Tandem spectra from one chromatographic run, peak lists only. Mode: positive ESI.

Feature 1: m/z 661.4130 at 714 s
strong (>30%): 225.0758 437.2094 549.3381 550.3425 601.4434 659.4856
medium (5-30%): 325.0853 369.2731 439.2072 489.3137

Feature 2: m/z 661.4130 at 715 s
strong (>30%): 207.0629 225.0747 377.1913 437.2129 549.3372 550.3478 601.4325
medium (5-30%): 226.0803 489.3177 659.5056

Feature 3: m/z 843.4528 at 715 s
strong (>30%): 775.5269 776.5330 841.6867
medium (5-30%): 226.9561 291.1928 497.2953 519.2864 586.4414 615.4973 778.5369

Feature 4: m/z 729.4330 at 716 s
strong (>30%): 505.3129 685.4340 686.4365 727.5035
medium (5-30%): 226.9508 447.3048 506.3195 661.4607 687.4437 688.4396

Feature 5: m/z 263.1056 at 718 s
strong (>30%): 261.1328
medium (5-30%): 213.8838 242.8759 261.0217 261.0731

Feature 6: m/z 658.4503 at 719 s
strong (>30%): 161.0592 225.0745 377.1967 489.3226 601.4443 656.4917
medium (5-30%): 179.0700 207.0656 546.3714 549.3423

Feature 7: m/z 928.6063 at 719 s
strong (>30%): 305.1016 323.1145 519.3634 863.4889 864.4987 872.6201 928.6043
medium (5-30%): 362.1589 925.6312 925.7222

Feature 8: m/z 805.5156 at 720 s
strong (>30%): 146.1171 226.9524 583.2501
medium (5-30%): 158.9651 270.9900 305.1027 314.2665 430.9143 555.2203 803.5614

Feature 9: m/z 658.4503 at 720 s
strong (>30%): 207.0688 225.0766 489.3191 546.3766 601.4438
medium (5-30%): 252.8786 434.2453 547.3758 655.4930 656.4806

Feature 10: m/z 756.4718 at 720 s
strong (>30%): 226.9557 320.1498 430.9162 531.3262 591.5046 685.4356 686.4315 711.3721 712.3764 727.5048

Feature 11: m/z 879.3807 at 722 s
strong (>30%): 811.4577 812.4645
medium (5-30%): 226.9512 301.2154 555.2224 583.2509 584.2595 624.4039 813.4631 877.5795

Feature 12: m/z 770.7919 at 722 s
strong (>30%): 158.9668 226.9533 430.9118 497.3080 498.8987 566.8917
medium (5-30%): 313.2746 335.2559 519.2894 634.8808

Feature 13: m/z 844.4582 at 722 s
strong (>30%): 775.5324 776.5337 841.4982 841.6876 842.5707
medium (5-30%): 346.1703 587.4528 615.5014 840.4842 842.6822

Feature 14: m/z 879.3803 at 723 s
strong (>30%): 811.4600 812.4655
medium (5-30%): 217.1107 226.9522 430.9080 555.2216 583.2532 813.4631 814.4984 876.6912

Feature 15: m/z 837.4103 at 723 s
strong (>30%): 226.9518 430.9208 566.8870 583.2528
medium (5-30%): 291.1917 362.9252 581.2358 615.5022 702.8541 835.5769

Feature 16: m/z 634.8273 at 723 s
strong (>30%): 158.9665 226.9527 362.9285 430.9124
medium (5-30%): 184.9623 211.0934 498.9024 499.8990 598.8839 631.5509

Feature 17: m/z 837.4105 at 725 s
strong (>30%): 226.9522 430.9128 566.8874 581.2339 583.2546 702.8602 835.5694
medium (5-30%): 362.9269 584.2556 834.6167

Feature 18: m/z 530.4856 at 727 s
strong (>30%): 158.9645 226.9510 528.5549
medium (5-30%): 228.9570 362.7974 477.5339 487.3898 505.7689 527.5504 528.5081

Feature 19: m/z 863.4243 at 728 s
strong (>30%): 583.2511 607.2477
medium (5-30%): 189.0878 244.1802 342.1627 579.3914 585.2474 608.2524 860.6934 861.5915

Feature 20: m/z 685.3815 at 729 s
strong (>30%): 133.0884 226.9482 233.1511 373.2836 469.8683 496.2642 569.3767 632.8705 650.9185 683.4625

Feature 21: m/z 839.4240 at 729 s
strong (>30%): 226.9520 566.8876 583.2510 837.4736
medium (5-30%): 430.9184 581.2398 702.8680 775.5341 776.5613 837.5532

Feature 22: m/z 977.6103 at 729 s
strong (>30%): 466.5349 467.5388 839.4887
medium (5-30%): 226.9520 430.9107 468.5350 775.5265 841.5139 915.5880 975.4633

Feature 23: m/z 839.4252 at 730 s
strong (>30%): 226.9506 583.2548 584.2615 775.5339 837.4724
medium (5-30%): 291.1884 362.9338 430.9125 566.8860 615.5030

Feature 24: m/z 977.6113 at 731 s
strong (>30%): 226.9521 466.5339 467.5357 839.4920 840.4941
medium (5-30%): 430.9199 775.5362 838.4766 915.6059 975.4620

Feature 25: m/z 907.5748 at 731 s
strong (>30%): 226.9515 839.4886
medium (5-30%): 158.9644 283.2670 702.8619 775.5344 837.4778 838.4739 840.4928 904.6380

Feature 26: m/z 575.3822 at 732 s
strong (>30%): 351.1763 463.3019 573.4031 573.4837 573.5291
medium (5-30%): 158.9655 186.9708 431.2973 505.2554 532.5358

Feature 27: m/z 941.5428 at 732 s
strong (>30%): 226.9550 362.9247 583.2452 634.8788 659.3543 660.3595 737.5004 770.8554 779.5781 811.4623

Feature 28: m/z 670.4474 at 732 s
strong (>30%): 162.1120 190.9259 226.9534 428.2405 432.9229 446.2560 447.3086 558.3858 668.4768 668.6122

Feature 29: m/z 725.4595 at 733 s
strong (>30%): 685.4352 686.4393
medium (5-30%): 469.2758 470.2834 497.3126 498.3092 505.3114 685.3477 687.4422
weak (<5%): 723.4868

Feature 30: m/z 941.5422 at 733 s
strong (>30%): 90.9880 226.9529 566.8720 659.3574 685.3750 686.3906 776.5411 780.5636 811.4457 939.7769

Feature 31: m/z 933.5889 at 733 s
strong (>30%): 323.1155 863.4887 864.4992 865.5007 931.4745 931.6440
medium (5-30%): 324.1189 583.2438 608.2631 930.6902

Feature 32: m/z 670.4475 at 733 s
strong (>30%): 226.9560 428.2503 446.2521 447.2588 447.3113 558.3716 559.3730 667.5201 668.4523
medium (5-30%): 309.1237

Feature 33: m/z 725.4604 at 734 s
strong (>30%): 469.2759 497.3066 685.4340 686.4341
medium (5-30%): 185.0432 285.2438 313.2784 470.2822 498.3101 687.4419

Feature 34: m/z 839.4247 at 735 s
strong (>30%): 226.9529 583.2548 837.4751
medium (5-30%): 353.2770 581.2320 584.2578 615.4954 702.8649 775.5328 837.6075

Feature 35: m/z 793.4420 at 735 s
strong (>30%): 725.5178 726.5206
medium (5-30%): 417.2975 469.2757 497.3078 498.3085 727.5217 747.4934 756.5188 791.5528

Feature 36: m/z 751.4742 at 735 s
strong (>30%): 469.2788 523.3201 709.3756 710.3904 711.3878
medium (5-30%): 285.2465 494.5578 747.5560 747.8539 749.5042

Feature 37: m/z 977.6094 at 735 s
strong (>30%): 226.9524 466.5339 467.5383
medium (5-30%): 232.9416 468.5324 838.8367 839.4930 907.6130 973.6699 975.4717

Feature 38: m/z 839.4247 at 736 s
strong (>30%): 226.9512 291.1920 583.2532 615.5007 837.4777 837.5577
medium (5-30%): 158.9613 618.5161 702.8563 775.5397

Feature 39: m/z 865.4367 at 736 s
strong (>30%): 583.2509 863.4898 863.6177
medium (5-30%): 226.9522 270.9848 584.2559 607.2499 725.5145 726.5215 862.5585

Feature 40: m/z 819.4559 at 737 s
strong (>30%): 751.5314 752.5331
medium (5-30%): 469.2766 753.5399
weak (<5%): 226.9518 470.2751 591.4971 816.6932 817.5187

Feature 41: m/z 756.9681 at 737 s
strong (>30%): 753.5390
medium (5-30%): 320.1497 752.5380 754.5463 754.6222
weak (<5%): 231.1985 242.0953 456.8432 499.3044 713.4059

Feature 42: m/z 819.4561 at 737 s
strong (>30%): 751.5314 752.5350
medium (5-30%): 469.2752 523.3219 753.5347
weak (<5%): 817.5060

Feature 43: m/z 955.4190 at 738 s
strong (>30%): 751.5315 752.5361
medium (5-30%): 226.9563 299.0702 469.2719 535.2858 725.5129 773.5109 909.4903 910.4986

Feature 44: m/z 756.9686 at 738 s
strong (>30%): 752.5357 753.5374
medium (5-30%): 471.2863 754.5413
weak (<5%): 449.2951

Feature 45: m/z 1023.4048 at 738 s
strong (>30%): 751.5297 752.5346
medium (5-30%): 226.9488 471.2665 510.2669 537.3002 563.3146 773.5083 865.5107 977.4712

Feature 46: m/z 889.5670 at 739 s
strong (>30%): 751.5317 752.5349
medium (5-30%): 753.5361 754.5446 886.5751 887.7050
weak (<5%): 335.2992 469.2745 791.5661 885.6747

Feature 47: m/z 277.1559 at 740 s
strong (>30%): 142.1275 164.0681 178.1309 195.0996 207.0994 229.1212 235.1421 258.2959 275.1075 275.1371

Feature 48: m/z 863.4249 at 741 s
strong (>30%): 216.9325 226.9572 327.2162 583.2515 607.2521 609.2668 757.6002 859.6300 859.6875 860.6859

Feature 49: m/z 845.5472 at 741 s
strong (>30%): 279.0877 291.1913 733.4840 777.5518 778.5589 841.4813 842.5056 842.6713 843.5807 843.6995

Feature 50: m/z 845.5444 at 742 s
strong (>30%): 235.0948 733.4749 777.5566 841.5044 841.6837 842.5071 842.6539 843.5852 843.6479 843.6953

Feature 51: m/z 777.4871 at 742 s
strong (>30%): 369.1442 497.3093 774.8698 775.5497
medium (5-30%): 494.5683 495.5640 498.3194 505.3338 519.2737 773.3513

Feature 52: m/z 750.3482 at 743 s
strong (>30%): 709.3810 710.3832 711.3784
medium (5-30%): 712.3825 713.3842
weak (<5%): 469.2767 497.3058 693.3464 695.3470

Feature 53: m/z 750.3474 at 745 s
strong (>30%): 709.3790 710.3832 711.3799
medium (5-30%): 693.3501 712.3812
weak (<5%): 694.3499 695.3492 713.3848

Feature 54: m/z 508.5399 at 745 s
strong (>30%): 116.1065 256.2632 256.2967 257.2631 270.3177 284.2914 284.3185 439.1423 506.5315 506.5678

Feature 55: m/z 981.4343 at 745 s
strong (>30%): 777.5501 778.5517 935.5002
medium (5-30%): 158.9627 226.9487 537.3053 561.3079 779.5550 799.5303 936.5135

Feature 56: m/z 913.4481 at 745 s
strong (>30%): 777.5486 778.5485
medium (5-30%): 497.3069 498.3036 521.3077 779.5541
weak (<5%): 226.9539 294.2218 780.5649 909.6465

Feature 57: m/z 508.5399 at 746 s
strong (>30%): 226.2542 238.2621 245.0766 256.2957 321.4005 439.1404 465.4577 505.5156 506.5190 506.5664

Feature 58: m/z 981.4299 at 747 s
strong (>30%): 777.5457 778.5553 935.5022
medium (5-30%): 226.9509 497.3115 498.3126 521.3018 779.5496 799.5350 845.5433

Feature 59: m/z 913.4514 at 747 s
strong (>30%): 777.5462 778.5500
medium (5-30%): 497.3073 521.3109 779.5510 846.6266
weak (<5%): 226.9500 715.4937 777.7668 911.5841

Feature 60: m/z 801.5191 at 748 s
strong (>30%): 158.9630 204.1666 225.1094 226.9489 227.9546 228.9652 267.0912 367.2870 406.3247 799.6042

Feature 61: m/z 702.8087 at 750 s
strong (>30%): 226.9525 362.9302 430.9151
medium (5-30%): 158.9640 345.1568 431.9136 466.5448 498.9023 543.3617 566.8873

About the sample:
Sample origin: Cyanobacteria
Instrument: maXis
Preparation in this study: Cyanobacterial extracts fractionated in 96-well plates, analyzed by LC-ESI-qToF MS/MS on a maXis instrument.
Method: LC-ESI-qToF MS/MS, maXis
Study: Cyanobacteria
